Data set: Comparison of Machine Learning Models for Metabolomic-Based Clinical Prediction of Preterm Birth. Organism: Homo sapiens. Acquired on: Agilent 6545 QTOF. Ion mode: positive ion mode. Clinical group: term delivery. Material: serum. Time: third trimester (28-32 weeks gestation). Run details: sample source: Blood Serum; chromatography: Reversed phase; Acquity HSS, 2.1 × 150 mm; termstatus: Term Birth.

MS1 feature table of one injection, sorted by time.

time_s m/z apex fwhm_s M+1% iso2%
609 313.670 5.9e2 8 - -
609 724.457 5.5e2 10 - -
610 267.172 2.0e3 4 - -
610 98.984 1.1e3 4 - -
610 586.374 8.9e2 14 - -
610 292.654 1.3e3 6 - -
611 583.394 1.1e3 13 41 -
611 870.581 5.6e2 12 - -
611 585.371 3.7e3 14 59 -
611 490.635 6.4e2 18 - -
611 140.068 1.5e3 9 - -
612 869.578 1.5e3 11 - -
612 475.959 7.5e2 11 - -
612 435.293 6.2e2 12 57 -
612 446.786 3.2e3 11 27 -
612 443.807 2.2e3 13 48 -
612 365.193 9.6e2 8 - -
612 630.477 8.7e2 10 34 -
612 490.969 5.5e2 13 - -
613 371.095 5.3e2 3 - -
613 369.099 1.0e3 3 - -
613 476.294 7.4e2 13 - -
613 552.364 7.1e2 12 - -
613 563.859 2.9e3 12 9 -
614 564.360 9.0e2 14 - -
614 560.880 2.1e3 12 - -
614 343.224 1.4e3 5 30 -
614 280.654 9.1e2 6 - -
614 702.443 7.2e2 14 - -
614 544.336 1.5e3 5 29 -
615 522.354 4.0e3 5 25 -
615 319.224 2.4e3 5 20 -
615 561.381 1.2e3 13 - -
616 461.284 8.3e2 12 66 -
617 421.794 1.7e3 10 - -
617 287.198 8.3e2 4 - -
617 680.932 8.3e2 12 - -
617 678.453 5.5e2 12 - -
618 204.139 1.3e3 4 - -
618 422.295 8.1e2 11 - -
618 820.597 5.3e2 13 - -
618 69.994 1.2e3 96 - -
618 825.552 2.1e3 11 37 -
618 680.431 1.2e3 12 - -
618 530.353 7.4e2 13 - -
619 70.991 7.4e2 8 - -
619 677.952 5.4e2 14 - -
620 538.866 2.3e3 12 68 -
620 591.407 3.9e3 9 26 -
620 658.418 1.8e3 13 73 -
620 178.590 8.6e2 4 - -
620 539.869 5.4e2 12 - -
621 480.307 2.4e3 4 27 -
621 586.451 6.2e2 9 - -
621 539.667 5.4e2 10 - -
621 502.289 8.8e2 4 - -
621 178.088 3.8e3 4 - -
621 409.265 9.3e2 8 - -
621 795.541 8.0e2 9 - -
622 198.601 9.8e2 4 - -
622 157.575 7.0e2 4 - -
622 438.297 1.3e3 4 22 -
622 655.940 1.0e3 13 36 -
622 659.420 5.8e2 12 - -
622 460.279 5.5e2 3 - -
622 347.182 9.5e2 3 - -
622 393.157 7.6e2 3 - -
622 224.092 5.6e2 3 - -
622 291.160 5.5e2 3 - -
623 194.593 3.7e3 4 23 -
623 333.145 1.4e3 3 - -
623 399.174 1.1e3 4 - -
623 656.441 6.6e2 11 - -
623 249.184 1.8e3 4 - -
624 569.299 6.5e2 3 - -
624 575.316 5.9e2 4 - -
624 531.352 2.5e3 3 30 19
624 548.378 1.7e3 3 30 -
624 285.153 1.5e3 3 35 -
624 402.760 1.4e3 11 29 -
624 517.355 1.3e3 13 48 -
624 365.135 7.7e2 4 - -
625 782.530 1.1e3 10 - -
625 513.340 7.7e2 5 - -
625 776.571 6.1e2 13 - -
625 263.198 2.7e3 5 18 -
625 520.335 1.1e3 14 - -
625 489.339 7.6e2 3 - -
625 341.207 5.9e2 7 - -
626 402.258 3.3e3 13 - -
626 516.854 2.7e3 12 - -
626 508.337 9.8e2 12 51 -
626 636.405 2.7e3 13 - -
626 445.312 1.5e3 4 30 -
627 401.287 2.9e3 4 24 -
627 104.107 1.1e3 6 - -
627 451.229 6.5e2 5 - -
627 290.639 5.5e2 7 - -
627 781.527 3.4e3 10 - -
627 633.927 1.1e3 13 70 -
627 289.641 1.1e3 5 32 -
628 140.068 8.4e2 7 - -
628 533.149 5.5e2 3 - -
628 606.306 5.4e2 6 - -
628 510.316 5.5e2 10 - -
628 636.906 1.6e3 14 51 -
629 480.343 7.4e2 6 - -
629 509.982 5.7e2 15 - -
629 459.294 1.7e3 3 26 -
630 476.320 1.9e3 3 27 -
630 504.350 1.7e3 4 27 -
630 299.161 1.2e3 4 - -
630 486.327 8.2e2 12 - -
630 322.237 5.4e2 4 - -
630 482.359 9.7e2 6 32 -
630 249.124 1.0e3 4 - -
631 494.841 2.6e3 12 60 -
632 611.913 1.5e3 13 - -
632 614.392 3.2e3 13 61 -
632 547.380 2.0e3 9 - -
633 612.415 9.4e2 12 - -
633 321.239 7.2e2 9 - -
634 737.501 4.0e3 10 30 -
634 380.245 9.7e2 8 51 -
634 732.544 7.5e2 10 37 -
634 495.307 8.3e2 12 70 -
636 592.880 2.6e3 14 - -
636 289.213 6.3e2 8 - -
636 537.338 5.7e2 4 - -
636 473.329 1.2e3 13 - -
636 480.631 6.8e2 15 - -
637 592.379 3.9e3 12 - -
637 709.451 7.1e2 13 - -
637 480.965 5.9e2 13 54 -
638 317.208 7.1e2 5 - -
638 493.312 6.6e2 3 - -
638 589.901 1.7e3 13 66 -
638 593.381 9.8e2 14 - -
638 405.260 7.2e2 3 - -
638 449.286 5.7e2 5 - -
638 472.828 2.4e3 13 - -
638 399.198 1.0e3 5 35 -
638 361.234 7.0e2 5 - -
638 709.953 6.6e2 11 - -
639 927.619 6.9e2 10 54 -
639 262.144 3.9e3 3 16 -
639 464.313 1.1e3 11 - -
639 299.162 8.8e2 5 - -
639 421.232 3.6e3 3 18 -
639 296.153 1.7e3 3 32 -
639 236.164 1.5e3 4 - -
639 399.249 1.1e3 3 - -
639 300.090 5.4e2 4 - -
640 199.094 2.8e3 4 23 -
640 115.964 1.4e3 128 - -
640 161.096 1.2e3 5 - -
640 316.666 7.5e2 3 - -
641 687.940 9.1e2 12 52 -
641 466.290 5.9e2 15 - -
641 283.224 9.8e2 5 - -
641 688.518 5.6e2 11 - -
642 465.956 7.2e2 15 - -
642 567.887 2.1e3 13 - -
643 559.374 5.4e2 13 - -
643 570.365 4.5e3 13 58 -
643 687.438 1.1e3 13 - -
643 693.474 3.1e3 10 35 -
643 371.275 6.9e2 10 - -
644 568.389 1.1e3 12 42 -
644 883.594 9.6e2 12 47 -
644 684.960 6.5e2 14 - -
644 327.250 6.4e2 10 - -
644 503.353 6.0e2 7 - -
645 450.814 1.9e3 12 51 -
646 91.008 8.7e2 87 - -
646 454.295 7.7e2 10 - -
646 397.197 5.9e2 4 - -
646 663.449 5.7e2 15 - -
647 537.361 6.0e2 14 - -
648 665.425 1.5e3 13 35 -
648 335.124 1.2e3 4 - -
648 442.301 5.9e2 11 - -
648 281.172 4.2e3 3 14 -
648 367.187 1.1e3 5 - -
648 567.349 8.5e2 5 - -
649 662.947 9.0e2 12 - -
649 548.854 2.8e3 12 39 -
649 665.927 1.1e3 13 - -
650 545.875 2.2e3 11 60 -
651 409.197 3.0e3 3 21 -
651 91.504 2.7e3 133 - -
651 438.789 5.5e2 10 - -
651 432.281 6.1e2 12 - -
651 451.281 5.9e2 12 - -
652 431.279 3.3e3 12 47 -
652 428.801 1.2e3 12 46 -
653 438.287 1.1e3 9 - -
653 514.654 6.0e2 12 - -
653 640.935 9.3e2 13 69 -
654 649.448 1.9e3 9 30 -
654 314.305 1.9e3 3 - -
654 269.247 1.7e3 4 21 -
654 643.412 1.9e3 15 - -
654 839.568 1.4e3 10 43 -
654 140.068 5.9e2 6 - -
655 495.292 3.5e3 3 20 -
655 523.862 2.1e3 11 - -
655 339.157 1.5e3 4 20 42
655 643.914 1.4e3 14 40 -
655 369.127 6.2e2 2 - -
656 465.245 9.1e2 4 - -
657 279.159 3.3e3 5 26 -
657 579.291 2.8e3 4 35 -
657 324.216 2.5e3 5 16 -
657 515.347 6.7e2 11 - -
657 526.339 4.4e3 13 55 -
657 409.198 2.6e3 5 - -
658 524.363 1.2e3 11 39 -
658 411.092 8.1e2 4 38 -
658 445.294 2.5e3 4 27 -
658 527.342 8.5e2 14 - -
658 619.423 7.4e2 14 - -
658 410.201 6.5e2 7 - -
659 618.921 1.1e3 15 - -
659 283.151 5.9e2 4 - -
660 621.901 1.5e3 12 44 -
661 354.263 5.7e2 3 - -
661 621.399 2.2e3 14 29 -
661 340.393 6.0e2 25 - -
662 795.542 1.4e3 10 - -
662 499.979 6.2e2 15 - -
663 355.244 5.7e2 5 - -
663 406.788 5.5e2 11 - -
663 409.266 1.9e3 12 47 -
664 796.545 5.7e2 10 - -
664 501.848 1.8e3 13 60 -
664 597.410 8.4e2 13 - -
665 504.828 2.2e3 11 - -
665 485.303 5.7e2 15 87 -
665 327.229 1.2e3 4 22 -
665 605.422 7.5e2 8 - -
666 599.888 1.6e3 12 37 -
667 596.909 1.3e3 14 23 -
667 327.249 5.5e2 7 - -
667 283.224 2.5e3 5 17 -
668 599.386 2.7e3 12 - -
668 186.584 5.8e2 3 - -
669 694.446 7.0e2 14 74 -
670 482.815 1.7e3 11 - -
671 480.337 8.6e2 10 - -
672 479.835 1.6e3 12 - -
672 482.314 3.6e3 12 16 -
672 577.373 2.7e3 12 58 -
672 361.177 2.3e3 6 23 -
673 751.516 1.2e3 11 - -
674 672.935 6.2e2 15 - -
674 574.895 1.3e3 13 56 -
674 366.206 8.6e2 4 36 -
675 578.376 5.8e2 13 - -
676 349.177 1.4e3 3 - -
676 391.186 9.7e2 4 26 -
677 672.433 9.9e2 13 - -
678 439.188 1.6e3 4 26 37
678 385.168 9.8e2 4 - -
678 507.327 7.3e2 6 - -
679 211.112 1.1e3 4 34 -
679 190.599 7.0e2 4 - -
679 463.302 6.4e2 7 - -
679 274.273 5.7e2 44 - -
679 509.307 1.5e3 4 - -
680 361.177 1.8e3 8 - -
680 419.276 6.0e2 6 - -
681 555.360 2.4e3 12 57 -
681 375.249 6.0e2 8 - -
681 467.308 1.2e3 7 - -
681 460.300 2.3e3 12 46 -
681 552.882 1.3e3 12 - -
682 647.942 6.5e2 13 - -
682 505.347 6.3e2 5 - -
682 556.363 5.8e2 14 - -
682 457.822 1.0e3 10 55 -
683 467.809 5.6e2 9 - -
683 707.490 8.9e2 9 - -
683 553.384 8.1e2 12 - -
683 650.420 1.0e3 13 75 -
685 649.448 6.3e2 6 - -
687 533.347 1.8e3 14 - -
687 605.421 8.1e2 6 - -
687 313.213 5.5e2 7 - -
687 479.260 1.5e3 3 26 -
687 327.228 1.1e3 5 - -
688 561.397 1.0e3 6 - -
688 723.428 2.9e3 2 35 -
689 321.239 1.5e3 3 - -
689 143.958 1.0e3 6 - -
689 853.584 6.4e2 9 - -
690 625.929 6.2e2 14 - -
691 517.370 7.9e2 6 41 -
691 531.370 6.7e2 15 - -
692 533.849 9.9e2 14 36 -
692 473.343 8.9e2 6 - -
692 233.190 8.1e2 3 - -
693 530.869 9.3e2 15 - -
693 628.407 1.1e3 15 67 -
694 429.317 9.0e2 6 - -
695 369.427 1.1e3 22 - -
695 297.240 9.2e2 7 - -
695 438.287 8.8e2 10 62 -
696 341.265 5.6e2 6 - -
696 511.836 9.4e2 11 - -
697 606.895 7.2e2 12 - -
697 513.505 5.4e2 5 - -
697 603.916 7.4e2 12 62 -
698 512.503 1.7e3 6 - -
698 606.394 1.2e3 13 - -
698 508.856 9.0e2 12 64 -
700 511.334 1.7e3 12 - -
701 416.273 6.1e2 11 56 -
703 584.381 1.2e3 12 25 -
704 493.276 6.8e2 3 - -
705 584.883 6.6e2 12 - -
705 489.321 1.2e3 11 - -
705 581.903 6.2e2 15 77 -
706 297.240 2.6e3 4 20 -
707 341.265 1.0e3 4 - -
707 199.169 1.1e3 3 - -
707 111.117 7.2e2 4 - -
707 332.279 7.0e2 4 - -
707 486.843 5.4e2 13 - -
708 489.822 6.9e2 10 - -
709 105.953 9.3e2 31 - -
710 465.354 6.3e2 4 - -
711 496.329 9.2e2 10 - -
713 559.890 7.6e2 10 - -
714 562.367 8.9e2 13 61 -
715 657.428 5.8e2 13 - -
715 335.151 1.7e3 3 20 42
715 467.307 7.0e2 10 - -
715 279.231 6.9e2 3 - -
718 466.534 9.1e2 7 - -
718 103.955 2.1e3 58 - -
719 311.255 1.5e3 9 19 -
720 355.281 9.1e2 28 - -
721 564.606 8.8e2 11 - -
721 489.354 2.1e3 4 - -
721 327.228 6.1e2 5 - -
722 511.336 7.1e2 4 - -
722 485.321 6.2e2 4 - -
722 347.194 5.3e2 3 - -
722 509.380 2.3e3 3 26 -
722 460.362 1.4e3 4 36 -
722 531.364 1.3e3 3 32 -
722 491.369 7.0e2 3 - -
722 459.269 3.9e3 3 24 -
722 540.534 2.9e3 6 29 -
722 533.380 1.6e3 5 - -
722 90.976 1.2e3 4 - -
722 463.338 9.9e2 3 28 -
722 326.162 8.0e2 4 - -
722 490.357 6.4e2 3 - -
722 513.352 5.8e2 4 - -
722 527.256 5.6e2 2 - -
723 226.951 2.2e3 3 - -
723 487.338 9.4e2 4 - -
723 421.110 6.7e2 3 - -
723 266.172 5.3e2 5 - -
723 158.964 1.2e3 4 - -
723 461.322 1.0e3 5 34 -
723 432.331 6.3e2 4 - -
723 483.305 5.6e2 3 - -
723 575.410 6.8e2 7 - -
723 485.111 1.2e3 3 47 -
723 537.340 7.0e2 4 - -
724 507.364 9.1e2 4 - -
724 475.338 8.7e2 6 - -
724 531.381 9.6e2 5 - -
724 540.355 6.8e2 16 - -
725 507.292 8.7e2 5 - -
727 487.358 9.4e2 7 27 -
727 443.333 1.0e3 7 27 -
728 399.307 6.4e2 7 - -
729 118.123 3.7e3 53 - -
729 146.980 3.4e3 58 - -
730 162.905 5.5e2 92 - -
732 123.092 1.4e3 166 - -
732 100.112 9.9e2 139 - -
732 385.166 4.0e3 3 21 32
732 329.247 1.7e3 3 21 -
732 373.210 1.7e3 5 25 -
733 518.342 5.8e2 12 - -
733 441.202 1.2e3 5 27 28
733 333.276 7.6e2 6 - -
734 509.380 7.8e2 5 - -
734 314.268 3.2e3 4 18 -
735 494.565 4.4e3 6 31 -
735 352.177 2.6e3 5 21 38
735 311.150 1.3e3 5 - -
737 525.349 6.9e2 10 50 -
738 111.020 6.3e2 53 - -
738 124.087 1.1e3 24 - -
